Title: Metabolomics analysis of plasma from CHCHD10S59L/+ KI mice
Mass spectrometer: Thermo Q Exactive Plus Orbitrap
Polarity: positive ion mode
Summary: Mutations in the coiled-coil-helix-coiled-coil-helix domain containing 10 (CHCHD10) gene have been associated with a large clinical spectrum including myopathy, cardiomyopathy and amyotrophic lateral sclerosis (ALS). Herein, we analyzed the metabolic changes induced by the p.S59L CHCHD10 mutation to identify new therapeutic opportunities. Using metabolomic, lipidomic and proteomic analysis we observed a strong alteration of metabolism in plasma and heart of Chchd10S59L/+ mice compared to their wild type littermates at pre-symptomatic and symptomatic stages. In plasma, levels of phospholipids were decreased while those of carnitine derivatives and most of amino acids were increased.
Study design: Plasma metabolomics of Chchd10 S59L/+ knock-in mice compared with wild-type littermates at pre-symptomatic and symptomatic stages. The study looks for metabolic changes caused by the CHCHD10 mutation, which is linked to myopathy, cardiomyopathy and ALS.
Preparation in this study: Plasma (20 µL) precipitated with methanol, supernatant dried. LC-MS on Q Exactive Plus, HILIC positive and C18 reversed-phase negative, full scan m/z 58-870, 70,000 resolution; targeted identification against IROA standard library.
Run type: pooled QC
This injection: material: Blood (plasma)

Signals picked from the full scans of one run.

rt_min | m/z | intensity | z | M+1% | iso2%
10.78 | 167.082 | 8.0e5 | - | - | -
10.78 | 177.100 | 5.1e5 | - | - | -
10.78 | 141.066 | 5.0e5 | - | - | -
10.79 | 197.090 | 9.6e5 | - | - | -
10.80 | 132.077 | 2.1e6 | - | - | -
10.80 | 204.124 | 1.3e6 | - | - | -
10.80 | 176.111 | 1.0e6 | - | - | -
10.81 | 230.151 | 1.0e6 | 1 | 12 | -
10.83 | 86.061 | 1.4e6 | 1 | 6 | -
10.83 | 187.145 | 2.0e6 | 1 | 10 | -
10.84 | 278.081 | 1.7e6 | 1 | 10 | -
10.88 | 178.087 | 1.2e6 | 1 | 11 | -
10.89 | 132.077 | 3.3e6 | - | - | -
10.89 | 104.108 | 2.8e6 | 1 | 5 | -
10.89 | 144.102 | 2.8e6 | - | - | -
10.89 | 204.124 | 2.1e6 | 1 | 9 | -
10.89 | 138.055 | 1.1e6 | - | - | -
10.89 | 140.069 | 9.9e5 | - | - | -
10.89 | 147.077 | 7.6e5 | - | - | -
10.89 | 319.151 | 7.5e5 | - | - | -
10.89 | 160.134 | 6.7e5 | - | - | -
10.89 | 156.042 | 5.3e5 | - | - | -
10.89 | 74.097 | 8.1e5 | - | - | -
10.90 | 568.327 | 5.2e5 | - | - | -
10.92 | 500.840 | 2.3e6 | 1 | 40 | 14
10.92 | 523.856 | 2.2e6 | 1 | 43 | 19
10.92 | 482.829 | 1.5e6 | 1 | 39 | 16
10.92 | 541.867 | 1.0e6 | 1 | 41 | 15
10.92 | 229.119 | 7.9e5 | 1 | 10 | -
10.92 | 518.851 | 6.7e5 | 1 | 32 | 13
10.96 | 144.983 | 2.5e6 | - | - | -
10.96 | 146.981 | 1.2e6 | - | - | -
10.96 | 185.129 | 1.2e6 | - | - | -
10.97 | 614.348 | 1.8e6 | 2 | 61 | -
10.97 | 88.076 | 1.5e6 | - | - | -
11.00 | 258.145 | 6.0e5 | - | - | -
11.01 | 260.125 | 6.1e5 | - | - | -
11.01 | 145.097 | 1.7e6 | - | - | -
11.01 | 249.109 | 1.3e6 | 1 | 13 | -
11.01 | 310.177 | 5.5e5 | - | - | -
11.02 | 159.969 | 2.7e6 | - | - | -
11.02 | 566.311 | 1.4e6 | 1 | 35 | -
11.02 | 564.295 | 9.9e5 | - | - | -
11.02 | 594.342 | 5.4e5 | 1 | 26 | -
11.03 | 75.027 | 1.6e6 | - | - | -
11.03 | 201.124 | 1.0e6 | 1 | 12 | -
11.03 | 252.108 | 5.7e5 | - | - | -
11.03 | 74.024 | 2.6e6 | - | - | -
11.04 | 173.092 | 2.3e6 | 1 | 6 | -
11.04 | 234.098 | 1.8e6 | - | - | -
11.04 | 455.140 | 3.1e6 | 1 | 24 | -
11.04 | 130.050 | 2.6e6 | - | - | -
11.04 | 162.076 | 2.4e6 | - | - | -
11.04 | 204.123 | 2.2e6 | - | - | -
11.04 | 104.108 | 1.8e6 | - | - | -
11.04 | 144.102 | 1.6e6 | - | - | -
11.04 | 289.012 | 9.0e5 | - | - | -
11.04 | 72.938 | 7.6e5 | - | - | -
11.04 | 138.055 | 7.5e5 | - | - | -
11.04 | 160.133 | 7.1e5 | - | - | -
11.04 | 367.993 | 6.2e5 | - | - | -
11.04 | 319.151 | 5.7e5 | - | - | -
11.04 | 271.002 | 5.4e5 | - | - | -
11.04 | 90.056 | 5.0e5 | - | - | -
11.05 | 487.077 | 1.5e6 | 1 | 28 | -
11.05 | 170.118 | 6.2e5 | - | - | -
11.05 | 138.996 | 6.1e5 | - | - | -
11.05 | 88.040 | 5.1e5 | - | - | -
11.05 | 317.007 | 5.0e5 | - | - | -
11.05 | 616.006 | 7.3e5 | 1 | 38 | -
11.05 | 112.076 | 6.8e5 | - | - | -
11.05 | 167.053 | 5.9e5 | - | - | -
11.06 | 114.055 | 1.1e6 | - | - | -
11.06 | 333.141 | 6.6e5 | - | - | -
11.06 | 511.057 | 5.5e5 | - | - | -
11.06 | 74.024 | 3.1e6 | - | - | -
11.06 | 75.027 | 1.8e6 | - | - | -
11.06 | 99.092 | 1.0e6 | - | - | -
11.06 | 285.057 | 7.0e5 | - | - | -
11.07 | 348.013 | 1.5e6 | 1 | 13 | -
11.07 | 172.080 | 9.9e5 | - | - | -
11.07 | 336.193 | 8.9e5 | - | - | -
11.07 | 167.053 | 5.4e5 | - | - | -
11.07 | 88.040 | 4.9e5 | - | - | -
11.07 | 692.020 | 9.1e5 | - | - | -
11.07 | 560.090 | 8.3e5 | - | - | -
11.07 | 598.336 | 6.4e5 | - | - | -
11.08 | 218.080 | 3.4e6 | - | - | -
11.08 | 294.130 | 1.8e6 | - | - | -
11.08 | 280.079 | 1.4e6 | 1 | 18 | -
11.08 | 293.099 | 1.2e6 | - | - | -
11.08 | 190.085 | 9.0e5 | - | - | -
11.08 | 189.061 | 7.3e5 | - | - | -
11.08 | 300.025 | 6.9e5 | - | - | -
11.08 | 708.040 | 6.2e5 | - | - | -
11.08 | 778.162 | 5.3e5 | 1 | 47 | -
11.09 | 159.077 | 3.7e6 | 1 | 8 | -
11.09 | 691.014 | 1.4e6 | - | - | -
11.09 | 303.024 | 1.0e6 | - | - | -
11.09 | 217.168 | 8.7e5 | - | - | -
11.09 | 375.152 | 4.8e5 | - | - | -
11.10 | 131.082 | 9.0e5 | - | - | -
11.11 | 348.022 | 6.9e5 | 1 | 33 | -
11.11 | 72.938 | 8.4e5 | - | - | -
11.12 | 113.964 | 2.9e6 | - | - | -
11.12 | 128.951 | 1.2e6 | - | - | -
11.12 | 169.978 | 9.0e5 | - | - | -
11.12 | 139.988 | 7.0e5 | - | - | -
11.12 | 129.959 | 6.6e5 | - | - | -
11.12 | 486.962 | 5.8e5 | 1 | 33 | -
11.12 | 442.972 | 5.3e5 | - | - | -
11.12 | 83.061 | 1.2e6 | - | - | -
11.12 | 130.967 | 9.4e5 | - | - | -
11.12 | 180.990 | 9.0e5 | - | - | -
11.13 | 523.856 | 1.5e6 | 1 | 40 | -
11.14 | 592.327 | 1.3e6 | 1 | 29 | -
11.14 | 286.152 | 8.9e5 | - | - | -
11.14 | 569.330 | 5.1e5 | - | - | -
11.16 | 384.216 | 1.6e6 | 1 | 21 | -
11.16 | 464.242 | 4.8e5 | - | - | -
11.16 | 568.326 | 1.5e6 | - | - | -
11.16 | 224.012 | 1.0e6 | - | - | -
11.17 | 652.384 | 5.4e5 | 1 | 41 | 15
11.18 | 482.829 | 1.1e6 | 1 | 40 | -
11.19 | 144.102 | 3.0e6 | - | - | -
11.19 | 147.077 | 2.9e6 | - | - | -
11.19 | 162.076 | 2.6e6 | - | - | -
11.19 | 114.067 | 2.5e6 | - | - | -
11.19 | 130.050 | 1.8e6 | - | - | -
11.19 | 160.134 | 1.7e6 | - | - | -
11.19 | 138.055 | 1.6e6 | - | - | -
11.19 | 500.840 | 1.3e6 | 1 | 38 | 18
11.19 | 158.118 | 9.5e5 | - | - | -
11.19 | 319.151 | 8.5e5 | - | - | -
11.19 | 90.056 | 6.0e5 | - | - | -
11.19 | 140.069 | 5.8e5 | - | - | -
11.19 | 305.135 | 5.5e5 | - | - | -
11.19 | 172.957 | 5.3e5 | - | - | -
11.20 | 590.310 | 2.0e6 | - | - | -
11.20 | 552.331 | 7.2e5 | 1 | 26 | -
11.20 | 243.098 | 5.4e5 | - | - | -
11.20 | 470.253 | 5.1e5 | 1 | 20 | -
11.20 | 541.867 | 6.6e5 | 1 | 43 | -
11.21 | 591.314 | 6.2e5 | - | - | -
11.24 | 267.138 | 4.8e5 | - | - | -
11.25 | 205.082 | 3.5e6 | 1 | 9 | -
11.25 | 244.130 | 9.2e5 | 1 | 12 | -
11.26 | 170.118 | 1.8e6 | 1 | 8 | -
11.26 | 325.249 | 6.6e5 | - | - | -
11.28 | 204.124 | 1.4e6 | - | - | -
11.28 | 319.151 | 6.3e5 | - | - | -
11.29 | 283.141 | 1.4e6 | 1 | 13 | 6
11.29 | 244.166 | 7.7e5 | 1 | 13 | -
11.30 | 468.237 | 1.1e6 | 1 | 24 | -
11.30 | 454.221 | 8.5e5 | - | - | -
11.31 | 568.326 | 3.2e6 | 1 | 29 | -
11.33 | 204.124 | 2.1e6 | - | - | -
11.33 | 319.151 | 6.6e5 | - | - | -
11.33 | 160.134 | 6.2e5 | - | - | -
11.33 | 163.116 | 5.1e5 | - | - | -
11.34 | 440.242 | 2.3e6 | 1 | 18 | 5
11.34 | 480.237 | 2.1e6 | 1 | 23 | 5
11.35 | 604.409 | 1.0e6 | 1 | 35 | -
11.36 | 198.088 | 1.6e6 | 1 | 9 | -
11.39 | 112.076 | 6.3e5 | - | - | -
11.41 | 217.155 | 2.0e6 | - | - | -
11.41 | 606.306 | 5.0e5 | - | - | -
11.42 | 199.072 | 1.3e6 | 1 | 10 | -
11.42 | 231.134 | 5.6e5 | - | - | -
11.42 | 132.066 | 1.7e6 | - | - | -
11.42 | 590.311 | 1.1e6 | 1 | 34 | -
11.42 | 532.305 | 7.3e5 | 1 | 29 | -
11.42 | 291.119 | 2.0e6 | - | - | -
11.42 | 509.336 | 8.3e5 | 1 | 25 | -
11.43 | 450.226 | 3.0e6 | 1 | 20 | 4
11.43 | 266.656 | 1.0e6 | 2 | 37 | -
11.43 | 275.661 | 1.0e6 | 2 | 34 | -
11.43 | 235.093 | 1.5e6 | - | - | -
11.44 | 132.066 | 2.1e6 | 1 | 8 | -
11.44 | 273.109 | 9.9e5 | - | - | -
11.44 | 161.064 | 5.0e5 | - | - | -
11.45 | 456.237 | 1.5e6 | 1 | 24 | -
11.45 | 247.093 | 8.3e5 | 1 | 12 | -
11.45 | 103.956 | 5.9e5 | - | - | -
11.46 | 132.066 | 2.2e6 | - | - | -
11.46 | 202.997 | 5.7e5 | - | - | -
11.47 | 382.883 | 7.8e5 | - | - | -
11.47 | 284.915 | 7.8e5 | - | - | -
11.47 | 121.967 | 7.4e5 | - | - | -
11.47 | 295.103 | 2.6e6 | - | - | -
11.48 | 243.109 | 2.8e6 | 1 | 9 | -
11.48 | 146.981 | 2.8e6 | 1 | 5 | -
11.48 | 234.948 | 2.0e6 | - | - | -
11.48 | 154.991 | 1.8e6 | 1 | 6 | 7
11.48 | 308.915 | 6.8e5 | - | - | -
11.48 | 480.237 | 8.1e5 | - | - | -
11.48 | 112.076 | 5.9e5 | - | - | -
11.50 | 147.077 | 3.6e6 | 1 | 6 | -
11.50 | 130.050 | 2.2e6 | - | - | -
11.50 | 138.055 | 2.2e6 | - | - | -
